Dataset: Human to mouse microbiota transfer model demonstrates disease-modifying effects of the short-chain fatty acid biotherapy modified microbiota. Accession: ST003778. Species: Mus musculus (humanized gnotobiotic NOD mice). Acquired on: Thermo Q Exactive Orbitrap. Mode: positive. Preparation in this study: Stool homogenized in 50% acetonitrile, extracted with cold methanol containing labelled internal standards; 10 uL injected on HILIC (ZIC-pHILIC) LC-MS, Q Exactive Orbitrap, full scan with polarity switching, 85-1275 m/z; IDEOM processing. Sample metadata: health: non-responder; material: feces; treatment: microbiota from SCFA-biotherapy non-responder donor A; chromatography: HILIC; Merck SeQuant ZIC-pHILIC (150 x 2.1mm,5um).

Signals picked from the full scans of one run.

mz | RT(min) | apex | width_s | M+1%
296.1128 | 6.12 | 4.0e6 | 110 | -
327.1077 | 6.12 | 2.4e6 | 51 | -
314.1229 | 6.12 | 2.4e6 | 42 | -
264.1231 | 6.12 | 2.1e6 | 91 | -
262.1293 | 6.12 | 1.8e6 | 81 | -
396.1287 | 6.12 | 1.7e6 | 42 | -
360.1645 | 6.12 | 1.6e6 | 84 | -
285.0968 | 6.12 | 1.5e6 | 17 | -
257.1137 | 6.12 | 1.4e6 | 106 | -
258.0974 | 6.12 | 1.3e6 | 82 | -
230.1391 | 6.12 | 1.2e6 | 64 | -
257.1020 | 6.12 | 1.2e6 | 59 | -
436.1607 | 6.12 | 1.2e6 | 46 | -
225.1236 | 6.13 | 5.3e6 | 60 | -
326.1582 | 6.13 | 4.3e6 | 65 | -
236.0924 | 6.13 | 4.1e6 | 88 | -
235.1082 | 6.13 | 3.7e6 | 47 | -
252.1233 | 6.13 | 3.2e6 | 63 | -
216.1235 | 6.13 | 2.8e6 | 87 | -
300.1433 | 6.13 | 2.6e6 | 76 | -
170.0815 | 6.13 | 2.4e6 | 64 | -
473.2141 | 6.13 | 2.4e6 | 18 | -
140.0709 | 6.13 | 2.3e6 | 71 | -
337.1404 | 6.13 | 1.8e6 | 20 | -
246.1342 | 6.13 | 1.8e6 | 80 | -
237.0759 | 6.13 | 1.7e6 | 11 | -
424.1606 | 6.13 | 1.4e6 | 87 | -
347.1605 | 6.13 | 1.4e6 | 16 | -
305.1136 | 6.13 | 1.2e6 | 32 | -
301.1400 | 6.13 | 1.2e6 | 54 | -
174.1129 | 6.15 | 4.6e6 | 45 | -
255.1339 | 6.15 | 2.6e6 | 96 | -
202.1079 | 6.15 | 2.5e6 | 84 | -
184.0974 | 6.15 | 2.4e6 | 85 | -
283.1417 | 6.15 | 2.3e6 | 66 | -
368.1704 | 6.15 | 2.2e6 | 34 | -
154.0866 | 6.15 | 2.0e6 | 63 | -
315.1555 | 6.15 | 1.3e6 | 43 | -
229.1805 | 6.15 | 1.3e6 | 24 | -
300.1078 | 6.15 | 1.2e6 | 42 | -
